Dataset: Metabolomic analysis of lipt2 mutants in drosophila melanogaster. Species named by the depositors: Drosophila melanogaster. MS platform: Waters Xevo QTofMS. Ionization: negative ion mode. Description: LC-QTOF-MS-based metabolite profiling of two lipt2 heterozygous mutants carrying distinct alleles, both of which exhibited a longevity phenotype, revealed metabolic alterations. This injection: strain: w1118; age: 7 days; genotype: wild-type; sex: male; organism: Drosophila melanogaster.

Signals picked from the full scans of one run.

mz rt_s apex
78.964 301 4.0e0
424.937 302 1.5e1
89.018 302 4.1e0
87.046 303 1.0e1
128.956 304 9.1e0
138.976 304 8.1e0
73.031 304 2.0e0
142.021 305 1.2e1
168.838 306 1.3e1
299.010 306 5.1e0
98.957 307 1.4e1
194.928 307 7.1e0
105.022 308 6.1e0
159.059 308 4.1e0
522.901 308 3.0e0
156.098 309 2.0e0
128.960 310 5.8e0
99.047 310 4.6e0
513.911 310 4.1e0
611.124 310 3.0e0
131.035 311 1.1e1
232.993 312 1.4e1
73.031 312 2.0e0
87.046 313 1.0e1
244.974 313 8.1e0
172.830 313 7.1e0
191.091 314 6.4e0
124.002 314 3.0e0
157.991 315 4.1e0
170.839 315 3.0e0
128.960 316 7.1e0
374.995 316 3.0e0
244.969 318 8.1e0
218.011 318 7.9e0
133.020 318 2.0e0
158.990 319 8.4e0
102.054 320 2.0e0
188.967 321 6.2e0
87.047 321 4.1e0
170.838 322 5.1e0
220.997 322 7.1e0
90.998 322 5.1e0
226.947 322 4.1e0
142.294 322 2.0e0
376.934 324 3.0e0
87.045 325 6.4e0
189.966 325 2.0e0
96.962 326 1.4e1
186.954 326 3.0e0
129.018 327 9.1e0
118.919 327 6.6e0
362.496 328 8.1e0
60.018 328 6.1e0
170.831 328 5.1e0
116.973 330 6.1e0
243.958 330 3.0e0
351.062 331 7.1e0
120.038 331 3.0e0
169.053 332 7.1e0
729.084 332 5.1e0
174.831 332 3.0e0
168.836 332 5.1e0
179.047 332 2.0e0
611.137 333 3.0e0
188.967 334 1.1e1
91.003 334 6.1e0
103.042 334 3.0e0
89.024 334 7.9e0
191.090 334 5.1e0
102.954 334 4.1e0
232.994 335 1.3e1
128.964 335 8.1e0
158.988 335 5.1e0
218.009 337 1.0e1
169.050 338 1.3e1
174.829 339 8.1e0
232.985 341 1.1e1
103.036 341 3.0e0
587.035 341 1.5e1
240.974 341 1.5e1
85.032 343 5.1e0
60.015 344 1.0e1
184.061 345 4.1e0
142.976 346 1.5e1
199.952 347 3.0e0
170.833 348 1.3e1
128.961 348 9.1e0
192.020 348 6.7e0
219.004 348 5.7e0
168.837 349 9.1e0
220.993 349 7.1e0
91.007 350 5.1e0
71.013 350 2.0e0
169.046 351 9.1e0
303.960 351 5.1e0
204.977 352 3.0e0
338.981 353 9.4e0
102.955 355 4.1e0
157.989 355 3.0e0
338.992 355 9.1e0
72.945 355 3.0e0
87.044 357 8.1e0
70.943 357 5.1e0
191.095 358 8.1e0
101.020 358 4.1e0
145.052 358 3.0e0
188.975 358 1.4e1
60.247 358 2.0e0
226.957 358 2.0e0
169.051 359 1.0e1
115.036 360 7.1e0
89.023 360 6.1e0
244.966 361 6.1e0
179.064 361 4.1e0
187.007 362 2.0e0
70.948 362 4.1e0
142.021 363 1.5e1
242.966 364 1.1e1
128.963 365 1.2e1
89.026 365 6.1e0
155.069 366 5.1e0
170.831 367 8.1e0
240.967 367 1.5e1
60.018 367 9.3e0
158.991 367 9.1e0
116.972 367 5.1e0
218.142 368 2.0e0
87.051 369 6.1e0
299.009 369 6.0e0
70.946 370 4.1e0
85.029 372 1.0e1
223.022 372 6.1e0
186.142 372 3.0e0
117.015 372 2.0e0
96.965 374 5.1e0
179.056 374 3.0e0
191.021 376 1.4e1
89.023 376 7.0e0
61.020 377 3.0e0
134.052 378 5.1e0
155.006 379 4.1e0
116.969 379 4.1e0
105.015 379 3.0e0
128.003 380 4.4e0
188.974 381 1.4e1
131.068 381 2.0e0
143.072 383 8.4e0
96.964 383 6.1e0
157.991 383 7.9e0
89.025 384 1.2e1
191.018 385 7.1e0
159.067 385 2.0e0
142.017 386 1.6e1
218.004 386 1.0e1
226.957 388 4.1e0
128.004 390 5.1e0
168.839 391 4.9e0
157.989 392 5.1e0
91.002 393 5.1e0
89.023 395 7.1e0
132.940 396 3.0e0
218.010 397 1.1e1
113.989 397 2.0e0
91.007 400 8.1e0
128.002 400 9.1e0
87.045 400 6.1e0
89.026 401 6.1e0
299.004 402 1.1e1
158.992 403 1.0e1
171.070 404 3.0e0
91.002 404 3.0e0
128.956 406 1.0e1
60.017 407 9.1e0
128.960 407 8.1e0
209.006 407 3.0e0
173.079 408 6.9e0
303.956 409 2.0e0
143.030 410 1.1e1
128.008 410 6.1e0
427.036 410 4.1e0
188.973 411 1.5e1
187.058 411 5.1e0
102.955 414 6.1e0
96.965 415 4.1e0
87.047 416 7.1e0
239.082 416 2.0e0
105.021 416 5.1e0
91.008 417 2.0e0
173.085 418 9.1e0
218.011 418 1.3e1
203.986 418 5.1e0
566.932 418 3.0e0
314.974 418 2.0e0
171.070 419 4.1e0
201.020 420 9.1e0
70.947 421 3.0e0
125.046 423 4.1e0
219.007 424 6.1e0
116.973 425 4.8e0
128.962 427 9.1e0
87.044 428 6.1e0
157.996 428 4.1e0
178.944 428 3.0e0
143.065 428 3.0e0
128.957 428 1.1e1
60.016 429 1.1e1
99.042 429 5.1e0
105.018 430 7.1e0
201.024 431 9.1e0
142.018 432 1.2e1
188.973 432 1.0e1
187.065 432 7.3e0
73.024 433 2.0e0
192.959 434 4.7e0
91.002 434 5.1e0
103.041 434 3.0e0
100.039 434 2.0e0
129.086 436 6.1e0
242.961 437 9.1e0
70.944 437 3.0e0
89.024 437 8.1e0
73.030 438 2.0e0
188.970 439 1.3e1
226.946 440 3.0e0
524.937 440 3.0e0
128.956 441 1.3e1
218.002 441 1.2e1
91.001 441 6.1e0
179.056 441 3.0e0
218.008 442 9.0e0
72.943 442 3.0e0
182.961 443 6.1e0
99.040 446 3.0e0
244.147 447 5.1e0
219.004 447 5.1e0
87.006 447 2.0e0
174.948 449 3.0e0
111.081 453 1.5e1
175.100 453 8.1e0
128.955 454 1.2e1
102.954 454 6.1e0
136.863 455 2.0e0
142.018 457 1.2e1
175.091 458 7.1e0
116.974 458 4.1e0
120.038 458 3.0e0
240.963 460 1.1e1
158.993 460 9.1e0
121.031 460 4.9e0
128.960 460 1.4e1
169.045 460 3.0e0
142.016 462 1.5e1
105.018 463 5.7e0
102.960 464 5.1e0
284.987 465 4.9e0
70.946 465 3.0e0
143.020 465 9.6e0
128.002 465 7.1e0
125.047 466 4.1e0
89.024 467 9.1e0
142.019 469 1.5e1
121.025 470 5.1e0
242.965 471 7.8e0
114.061 472 3.0e0
240.979 472 1.3e1
60.017 472 9.3e0
72.942 472 2.0e0
280.134 473 9.6e0
201.027 473 6.1e0
209.006 473 5.1e0
179.055 473 3.0e0
218.008 474 1.1e1
154.089 474 8.1e0
91.001 475 5.1e0
158.990 476 7.9e0
203.985 477 5.1e0
156.072 477 8.1e0
129.094 477 3.0e0
103.041 478 3.0e0
299.003 479 8.6e0
111.081 479 1.5e1
228.131 480 1.5e1
101.025 480 2.0e0
143.025 481 1.2e1
91.002 481 5.1e0
99.039 482 5.1e0
179.060 483 5.3e0
102.954 483 5.1e0
87.042 483 5.1e0
128.961 484 9.1e0
159.100 484 5.1e0
219.005 484 5.1e0
61.018 484 3.0e0
89.022 486 9.1e0
170.833 486 7.1e0
182.983 486 9.3e0
125.045 486 5.1e0
218.000 487 1.0e1
60.015 488 8.3e0
188.970 489 1.0e1
242.972 490 8.1e0
158.991 491 8.6e0
179.060 491 3.0e0
129.086 491 3.0e0
169.046 492 3.0e0
158.087 493 1.2e1
174.949 493 3.0e0
99.046 493 2.0e0
128.960 495 1.1e1
73.029 495 3.0e0
145.091 496 6.9e0
223.016 496 6.1e0
130.062 496 5.1e0
102.959 496 4.1e0
61.020 497 4.3e0
125.041 497 4.1e0
314.978 498 4.1e0
144.062 498 6.1e0
148.055 498 3.0e0
60.019 499 9.1e0
111.079 499 6.1e0
96.966 500 5.1e0
224.129 500 2.0e0
244.151 501 5.1e0
634.916 504 2.0e0
158.989 505 1.2e1
128.002 505 4.1e0
142.242 505 3.0e0
155.073 505 1.2e1
182.963 505 4.1e0
91.004 507 5.1e0
523.971 508 6.1e0
89.024 509 7.1e0
60.018 510 1.0e1
241.974 511 3.0e0
418.953 512 7.1e0
244.962 512 5.1e0
188.972 512 1.1e1
201.029 512 7.1e0
170.076 512 5.3e0
239.092 513 3.0e0
158.991 514 1.0e1
87.045 514 7.1e0
118.971 514 3.0e0
128.961 515 8.1e0
102.960 515 6.1e0
169.054 515 3.0e0
299.005 516 1.1e1
105.017 516 5.1e0
158.085 516 4.1e0
157.998 518 5.1e0
505.994 520 9.8e0
89.023 520 9.1e0
154.999 520 3.0e0
61.019 521 4.1e0
111.084 521 4.8e0
174.957 521 3.0e0
114.054 522 4.1e0
91.004 523 5.1e0
188.975 523 1.5e1
158.995 523 1.1e1
201.030 526 8.1e0
155.000 526 4.1e0
223.017 528 6.1e0
144.504 528 2.0e0
589.948 530 1.2e1
114.017 530 2.0e0
87.044 531 7.1e0
143.035 532 6.1e0
244.961 532 6.1e0
535.952 533 1.1e1
558.900 533 1.0e1
60.018 533 9.3e0
187.056 533 7.1e0
118.921 533 5.6e0
59.821 533 4.1e0
566.904 533 4.1e0
778.460 533 1.3e1
169.054 533 8.1e0
525.454 534 1.4e1
280.130 534 9.1e0
70.947 535 1.0e1
260.107 535 5.1e0
78.959 536 1.1e1
89.024 536 8.1e0
88.990 536 4.1e0
72.945 537 1.1e1
133.014 537 6.1e0
547.956 537 8.1e0
532.927 537 7.1e0
641.898 538 5.1e0
532.950 538 5.1e0
565.929 539 1.3e1
197.809 540 1.2e1
201.020 540 5.1e0
543.427 540 3.0e0
549.960 541 9.1e0
195.806 541 9.1e0
157.996 541 5.1e0
105.015 541 5.0e0
